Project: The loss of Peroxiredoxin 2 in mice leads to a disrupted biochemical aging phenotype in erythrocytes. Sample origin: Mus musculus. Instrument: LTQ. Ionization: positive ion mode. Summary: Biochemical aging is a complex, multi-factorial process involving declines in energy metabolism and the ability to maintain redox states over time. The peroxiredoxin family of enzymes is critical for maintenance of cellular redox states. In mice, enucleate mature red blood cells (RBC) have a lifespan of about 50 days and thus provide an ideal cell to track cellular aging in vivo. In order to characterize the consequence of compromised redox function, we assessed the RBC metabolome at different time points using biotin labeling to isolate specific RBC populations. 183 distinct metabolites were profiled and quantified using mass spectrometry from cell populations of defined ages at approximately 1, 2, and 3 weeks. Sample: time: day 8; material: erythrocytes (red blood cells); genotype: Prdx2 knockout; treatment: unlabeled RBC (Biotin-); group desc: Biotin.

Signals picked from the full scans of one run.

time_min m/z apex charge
0.12 329.3 9.2e3 -
0.13 394.5 1.3e4 -
0.45 329.3 7.7e3 -
0.53 164.9 6.9e4 -
0.53 299.2 1.4e4 -
0.53 236.1 7.6e3 -
0.54 234.1 4.8e4 -
0.54 138.1 2.7e4 -
0.54 164.1 2.6e4 -
0.54 120.1 2.3e4 -
0.55 134.1 1.6e4 -
0.55 150.3 3.9e4 -
0.55 179.0 2.4e4 -
0.56 166.9 5.4e4 -
0.56 139.0 4.5e4 -
0.57 215.1 1.2e4 -
0.58 440.8 1.3e4 -
0.58 305.0 1.2e4 -
0.58 408.8 1.0e4 -
0.58 388.8 7.6e3 -
0.59 273.0 2.5e4 -
0.59 356.9 1.9e4 -
0.59 288.9 1.8e4 -
0.59 492.7 1.4e4 -
0.59 372.9 1.3e4 1
0.59 424.8 1.3e4 -
0.59 340.9 1.2e4 -
0.59 237.1 1.1e4 -
0.59 508.8 1.1e4 -
0.59 433.1 8.6e3 1
0.59 140.1 8.2e3 -
0.59 173.1 3.5e4 -
0.59 145.2 2.4e4 -
0.59 374.8 9.6e3 -
0.59 644.7 8.1e3 -
0.59 253.1 8.0e3 -
0.60 141.1 2.3e4 -
0.60 301.2 1.5e4 -
0.61 600.7 2.4e4 -
0.61 239.2 2.2e4 -
0.61 650.6 7.1e4 -
0.61 718.6 5.4e4 -
0.61 566.7 3.3e4 -
0.61 417.3 2.4e4 1
0.61 633.5 2.0e4 -
0.62 298.2 5.4e4 -
0.62 886.4 5.0e4 -
0.62 396.7 3.9e4 -
0.62 820.5 2.5e4 -
0.62 581.8 2.2e4 -
0.62 652.6 2.2e4 -
0.62 346.3 9.9e3 -
0.62 604.8 7.4e3 -
0.63 802.5 5.4e4 1
0.63 954.4 3.4e4 -
0.63 854.5 2.4e4 -
0.63 986.4 2.1e4 -
0.63 726.3 2.0e4 -
0.63 956.4 1.2e4 -
0.63 759.5 1.1e4 1
0.63 822.5 9.4e3 -
0.63 336.1 8.0e3 -
0.63 632.6 6.2e4 -
0.63 358.8 5.7e4 -
0.63 430.8 5.2e4 -
0.63 902.4 5.0e4 -
0.63 716.5 4.8e4 1
0.63 836.5 3.9e4 -
0.63 870.6 3.7e4 1
0.63 768.6 3.6e4 -
0.63 580.7 3.5e4 -
0.63 640.6 3.3e4 -
0.63 852.5 3.0e4 -
0.63 664.7 2.8e4 -
0.63 970.4 2.6e4 -
0.63 798.4 2.6e4 -
0.63 817.6 2.0e4 -
0.63 938.4 1.9e4 -
0.63 428.7 1.9e4 -
0.63 928.5 1.6e4 -
0.63 344.1 1.5e4 -
0.63 867.4 1.5e4 -
0.63 910.5 1.5e4 -
0.63 360.9 1.5e4 -
0.63 869.8 1.3e4 -
0.63 920.6 1.3e4 -
0.63 922.5 1.0e4 -
0.63 347.3 8.7e3 -
0.63 978.4 7.6e3 -
0.63 879.9 7.3e3 -
0.64 426.7 6.8e4 -
0.64 714.5 6.7e4 1
0.64 125.0 6.7e4 -
0.64 782.4 5.7e4 1
0.64 850.4 5.3e4 1
0.64 784.3 5.0e4 -
0.64 564.6 4.8e4 1
0.64 580.5 4.3e4 -
0.64 918.4 4.1e4 -
0.64 648.5 4.1e4 -
0.64 700.6 3.8e4 1
0.64 623.4 3.6e4 -
0.64 732.5 3.2e4 -
0.64 786.6 3.2e4 -
0.64 665.8 3.0e4 -
0.64 681.8 3.0e4 -
0.64 276.9 2.9e4 -
0.64 512.7 2.8e4 -
0.64 842.6 2.7e4 1
0.64 860.7 2.5e4 1
0.64 724.6 2.2e4 -
0.64 810.3 2.1e4 -
0.64 210.5 2.0e4 -
0.64 934.3 2.0e4 -
0.64 792.4 1.9e4 1
0.64 882.5 1.9e4 1
0.64 748.8 1.5e4 -
0.64 844.4 1.5e4 -
0.64 904.5 1.4e4 -
0.64 809.3 1.4e4 -
0.64 884.5 1.3e4 -
0.64 537.8 9.5e3 -
0.64 578.6 5.8e4 1
0.64 672.1 5.6e4 -
0.64 498.7 5.5e4 -
0.64 400.8 4.9e4 -
0.64 662.6 4.6e4 1
0.64 588.6 4.2e4 1
0.64 620.5 4.2e4 -
0.64 496.7 4.0e4 1
0.64 412.7 3.9e4 1
0.64 510.5 3.9e4 1
0.64 520.7 3.9e4 -
0.64 636.7 3.4e4 -
0.64 688.7 3.3e4 1
0.64 568.6 3.3e4 1
0.64 674.6 3.1e4 1
0.64 704.7 3.0e4 1
0.64 290.9 2.8e4 -
0.64 690.5 2.8e4 -
0.64 634.6 2.7e4 -
0.64 538.5 2.6e4 1
0.64 887.6 2.6e4 1
0.64 590.5 2.6e4 -
0.64 702.6 2.6e4 -
0.64 606.6 2.5e4 -
0.64 360.7 2.4e4 -
0.64 584.6 2.3e4 -
0.64 229.1 2.2e4 -
0.64 665.3 2.1e4 -
0.64 823.6 2.0e4 -
0.64 583.6 2.0e4 -
0.64 607.6 1.9e4 -
0.64 758.5 1.9e4 -
0.64 651.6 1.8e4 -
0.64 708.7 1.8e4 -
0.64 720.6 1.8e4 -
0.64 877.7 1.7e4 1
0.64 770.6 1.7e4 -
0.64 732.1 1.7e4 -
0.64 657.6 1.7e4 -
0.64 593.5 1.7e4 -
0.64 721.7 1.7e4 -
0.64 862.6 1.6e4 -
0.64 639.3 1.6e4 -
0.64 618.5 1.6e4 -
0.64 556.7 1.5e4 -
0.64 522.6 1.3e4 -
0.64 507.7 1.3e4 -
0.64 617.5 1.2e4 -
0.64 432.7 1.1e4 -
0.64 654.7 1.1e4 -
0.64 601.6 9.4e3 -
0.64 550.7 9.2e3 -
0.64 481.8 8.6e3 -
0.64 974.4 7.9e3 -
0.65 203.2 6.9e4 -
0.65 249.0 6.9e4 -
0.65 332.8 6.6e4 -
0.65 232.9 6.5e4 -
0.65 165.0 6.4e4 -
0.65 197.1 6.2e4 -
0.65 384.8 5.9e4 -
0.65 452.7 5.6e4 -
0.65 526.5 5.3e4 -
0.65 596.6 4.7e4 -
0.65 368.8 4.6e4 -
0.65 572.6 4.5e4 1
0.65 642.5 4.5e4 -
0.65 264.9 4.4e4 -
0.65 554.7 4.3e4 1
0.65 774.5 4.1e4 1
0.65 624.4 4.0e4 1
0.65 826.6 4.0e4 -
0.65 234.9 4.0e4 -
0.65 318.9 3.8e4 -
0.65 622.5 3.8e4 -
0.65 183.1 3.5e4 -
0.65 594.5 3.4e4 -
0.65 213.1 3.3e4 -
0.65 574.6 3.3e4 1
0.65 686.6 3.2e4 1
0.65 764.1 3.1e4 -
0.65 680.5 3.0e4 -
0.65 250.9 3.0e4 -
0.65 621.5 2.9e4 -
0.65 334.7 2.8e4 -
0.65 627.7 2.8e4 -
0.65 161.1 2.8e4 -
0.65 470.7 2.8e4 -
0.65 504.7 2.7e4 -
0.65 236.1 2.7e4 -
0.65 672.6 2.6e4 -
0.65 386.8 2.6e4 1
0.65 685.8 2.5e4 -
0.65 661.8 2.5e4 -
0.65 753.5 2.5e4 -
0.65 605.8 2.4e4 -
0.65 560.6 2.3e4 -
0.65 719.7 2.3e4 -
0.65 500.8 2.3e4 -
0.65 516.7 2.3e4 -
0.65 660.6 2.2e4 -
0.65 628.7 2.2e4 -
0.65 595.6 2.2e4 -
0.65 591.4 2.2e4 -
0.65 799.3 2.2e4 -
0.65 544.5 2.2e4 -
0.65 828.5 2.1e4 -
0.65 592.3 2.1e4 -
0.65 845.4 2.1e4 -
0.65 528.7 2.0e4 -
0.65 444.9 2.0e4 -
0.65 474.6 2.0e4 1
0.65 677.7 2.0e4 -
0.65 619.8 1.9e4 -
0.65 812.7 1.9e4 -
0.65 678.5 1.9e4 -
0.65 488.8 1.8e4 -
0.65 571.6 1.7e4 -
0.65 458.8 1.7e4 -
0.65 506.0 1.7e4 -
0.65 506.7 1.6e4 -
0.65 693.2 1.6e4 -
0.65 848.5 1.5e4 -
0.65 825.5 1.5e4 -
0.65 744.5 1.4e4 -
0.65 864.5 1.4e4 -
0.65 789.6 1.4e4 -
0.65 587.8 1.4e4 -
0.65 267.1 1.3e4 -
0.65 841.6 1.2e4 -
0.65 494.0 1.0e4 -
0.65 743.7 1.0e4 -
0.65 739.2 7.5e3 -
0.66 155.0 6.3e4 -
0.66 143.0 6.3e4 -
0.66 219.0 5.8e4 -
0.66 113.0 5.4e4 -
0.66 399.1 5.2e4 -
0.66 217.0 5.2e4 -
0.66 115.0 5.0e4 -
0.66 246.2 4.4e4 -
0.66 172.1 4.1e4 -
0.66 128.1 4.1e4 -
0.66 164.1 3.9e4 -
0.66 198.1 3.9e4 -
0.66 194.0 2.6e4 -
0.66 186.0 2.5e4 -
0.66 256.8 2.4e4 -
0.66 255.0 2.3e4 -
0.66 272.8 1.9e4 -
0.66 317.0 1.7e4 -
0.66 437.7 1.5e4 -
0.66 404.6 1.5e4 -
0.66 541.6 1.5e4 -
0.66 364.8 1.4e4 -
0.66 309.0 1.3e4 -
0.66 261.9 1.1e4 -
0.66 222.2 9.0e3 -
0.66 253.0 8.2e3 -
0.66 121.0 6.0e4 -
0.66 133.1 6.0e4 -
0.66 216.1 1.4e4 -
0.66 142.2 1.4e4 -
0.66 346.0 1.2e4 -
0.66 330.0 1.1e4 -
0.66 292.9 9.2e3 -
0.66 427.7 7.4e3 -
0.67 307.9 3.7e4 -
0.67 263.1 1.3e4 -
0.67 413.2 8.2e3 -
0.68 396.1 6.5e4 -
0.68 277.1 5.8e4 -
0.68 284.2 4.7e4 -
0.68 383.7 4.5e4 -
0.68 320.9 3.0e4 -
0.68 228.1 2.5e4 -
0.68 225.1 2.2e4 -
0.68 200.3 1.8e4 -
0.68 212.1 1.5e4 -
0.68 268.1 5.4e4 -
0.68 209.2 5.1e4 -
0.68 258.1 2.4e4 -
0.68 373.0 1.8e4 -
0.68 321.0 1.8e4 -
0.68 411.9 1.3e4 -
0.68 334.3 1.2e4 -
0.69 471.9 5.1e4 -
0.69 391.6 2.5e4 -
0.69 334.9 1.9e4 -
0.69 302.9 1.6e4 -
0.69 372.2 1.5e4 -
0.69 248.1 2.6e4 -
0.69 354.8 2.1e4 -
0.69 101.2 1.6e4 -
0.70 219.1 4.0e4 -
0.70 360.0 1.4e4 1
0.71 383.1 7.6e3 -
0.72 181.1 6.5e4 -
0.72 159.1 3.3e4 -
0.72 130.3 3.0e4 -
0.72 345.9 1.3e4 -
0.72 299.1 8.3e3 -
0.72 249.1 9.3e3 -
0.73 145.2 2.6e4 -
0.73 446.9 9.8e3 -
0.73 454.2 8.9e3 -
0.74 138.1 5.5e4 -
0.74 489.1 1.3e4 1
0.74 370.6 7.8e3 -
0.74 454.9 2.9e4 1
0.74 379.2 2.8e4 1
0.74 373.2 2.1e4 -
0.74 323.1 1.8e4 -
0.74 191.1 1.6e4 -
0.74 471.0 1.4e4 -
0.75 272.1 1.8e4 -
0.76 310.0 6.8e4 1
0.76 378.3 7.6e3 -
0.76 162.1 6.9e4 -
0.77 244.1 3.2e4 -
0.77 214.1 9.6e3 -
0.77 332.1 9.6e3 -
0.77 247.1 9.0e3 -
0.77 326.8 7.8e3 -
0.77 243.1 7.6e3 -
0.78 369.3 3.2e4 1
0.78 263.1 1.7e4 1
0.78 427.1 9.5e3 -
0.79 344.9 4.5e4 -
0.79 190.1 1.3e4 -
0.79 326.3 8.1e3 -
0.79 344.1 8.0e3 -
0.79 144.2 6.1e4 -
0.79 252.1 3.6e4 1
0.79 268.1 3.0e4 -
0.79 296.1 9.9e3 -
0.79 349.8 9.5e3 1
0.79 554.7 8.2e3 1
0.80 270.1 9.6e3 -
0.80 686.0 9.6e3 1
0.81 274.2 7.6e3 -
0.82 346.0 2.4e4 -
0.82 306.0 1.5e4 -
0.82 222.1 1.1e4 -
0.83 246.1 5.1e4 -
0.83 324.2 5.0e4 1
0.84 335.1 3.7e4 -
0.84 175.1 3.3e4 -
0.84 291.3 7.4e3 -
0.84 308.9 3.0e4 -
0.84 269.1 2.8e4 -
0.84 292.0 2.4e4 -
0.85 315.1 1.5e4 -
0.85 314.1 1.5e4 -
0.85 330.0 1.3e4 -
0.85 308.3 9.8e3 -
0.88 198.1 6.7e4 -
0.88 281.1 9.7e3 -
0.88 336.1 8.0e3 -
0.88 301.1 1.1e4 -
0.88 235.1 9.2e3 -
0.88 578.0 7.5e3 1
0.89 152.1 6.0e4 -
0.89 157.1 3.9e4 -
0.90 278.1 4.6e4 -
0.90 293.1 1.9e4 -
0.90 245.1 1.5e4 -
0.93 136.1 2.2e4 -
0.95 526.9 3.8e4 -
0.95 394.5 1.3e4 -
0.96 227.1 1.9e4 -
0.96 277.0 1.7e4 -
0.96 274.1 8.5e3 -
0.97 231.1 5.1e4 1
0.97 244.0 3.7e4 -
0.97 216.2 2.0e4 -
0.99 233.2 1.3e4 -
1.00 162.1 3.8e4 -
